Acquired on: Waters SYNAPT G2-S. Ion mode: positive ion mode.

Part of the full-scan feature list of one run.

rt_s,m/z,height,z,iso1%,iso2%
637,388.250,4.0e2,-,-,-
637,308.222,2.9e2,-,-,-
637,590.425,2.5e2,-,-,-
639,159.075,4.4e2,-,-,-
639,277.091,4.1e2,-,-,-
639,333.211,3.6e2,-,-,-
639,266.959,3.3e2,-,-,-
639,158.950,3.1e2,-,-,-
639,173.127,3.0e2,-,-,-
639,154.122,2.8e2,-,-,-
639,179.048,2.6e2,-,-,-
641,326.232,3.6e2,-,-,-
641,98.059,2.7e2,-,-,-
644,102.054,1.9e2,-,-,-
646,751.245,4.2e2,-,-,-
646,120.080,2.9e2,-,-,-
646,551.500,2.7e2,-,-,-
648,242.923,2.9e2,-,-,-
648,429.088,2.8e2,-,-,-
650,269.265,2.0e2,-,-,-
652,59.059,4.2e2,-,-,-
652,324.250,3.8e2,-,-,-
652,127.072,3.8e2,-,-,-
652,516.302,2.9e2,-,-,-
654,164.920,2.7e2,-,-,-
657,696.436,3.9e2,-,-,-
657,692.405,2.9e2,-,-,-
657,393.208,2.8e2,-,-,-
659,515.236,3.5e2,-,-,-
661,171.148,3.4e2,-,-,-
661,332.306,2.1e2,-,-,-
663,818.359,4.2e2,-,-,-
663,388.253,3.4e2,-,-,-
663,252.161,3.2e2,-,-,-
663,437.232,2.4e2,-,-,-
669,309.008,3.7e2,-,-,-
669,199.190,2.6e2,-,-,-
671,324.254,3.4e2,-,-,-
671,113.114,2.0e2,-,-,-
672,266.961,2.8e2,-,-,-
672,225.208,2.8e2,-,-,-
674,652.409,4.3e2,-,-,-
674,241.267,3.3e2,-,-,-
676,142.085,3.9e2,-,-,-
676,119.088,3.1e2,-,-,-
678,217.103,4.2e2,-,-,-
678,259.281,3.6e2,-,-,-
678,245.233,3.5e2,-,-,-
678,127.122,3.5e2,-,-,-
678,158.164,3.2e2,-,-,-
678,191.142,2.3e2,-,-,-
682,219.187,3.6e2,-,-,-
682,231.250,2.1e2,-,-,-
684,516.539,2.8e2,-,-,-
686,560.328,3.6e2,-,-,-
688,515.236,3.7e2,-,-,-
688,608.380,3.2e2,-,-,-
689,197.128,2.9e2,-,-,-
689,175.118,2.6e2,-,-,-
691,129.101,2.9e2,-,-,-
695,177.111,4.3e2,-,-,-
695,781.417,3.6e2,-,-,-
695,210.123,3.4e2,-,-,-
695,285.333,2.0e2,-,-,-
697,125.106,3.1e2,-,-,-
697,335.340,2.9e2,-,-,-
699,320.293,3.6e2,-,-,-
708,349.182,3.8e2,-,-,-
708,393.208,3.3e2,-,-,-
710,604.351,3.2e2,-,-,-
710,328.203,2.6e2,-,-,-
712,156.961,4.6e2,-,-,-
714,564.353,3.9e2,-,-,-
714,103.955,3.0e2,-,-,-
719,183.112,4.4e2,-,-,-
719,371.325,3.0e2,-,-,-
721,439.141,4.0e2,-,-,-
723,138.054,4.6e2,-,-,-
723,316.893,3.6e2,-,-,-
725,127.073,4.5e2,-,-,-
725,520.330,4.5e2,-,-,-
725,596.200,3.8e2,-,-,-
727,612.183,4.0e2,-,-,-
729,197.127,4.0e2,-,-,-
734,318.278,4.2e2,-,-,-
734,608.385,3.9e2,-,-,-
738,714.473,4.0e2,-,-,-
740,388.253,3.7e2,-,-,-
749,520.385,4.4e2,-,-,-
751,710.279,4.4e2,-,-,-
756,300.320,3.6e2,-,-,-
758,907.350,4.5e2,-,-,-
770,104.117,4.6e2,-,-,-
770,381.117,3.9e2,-,-,-
789,1071.698,4.1e2,-,-,-
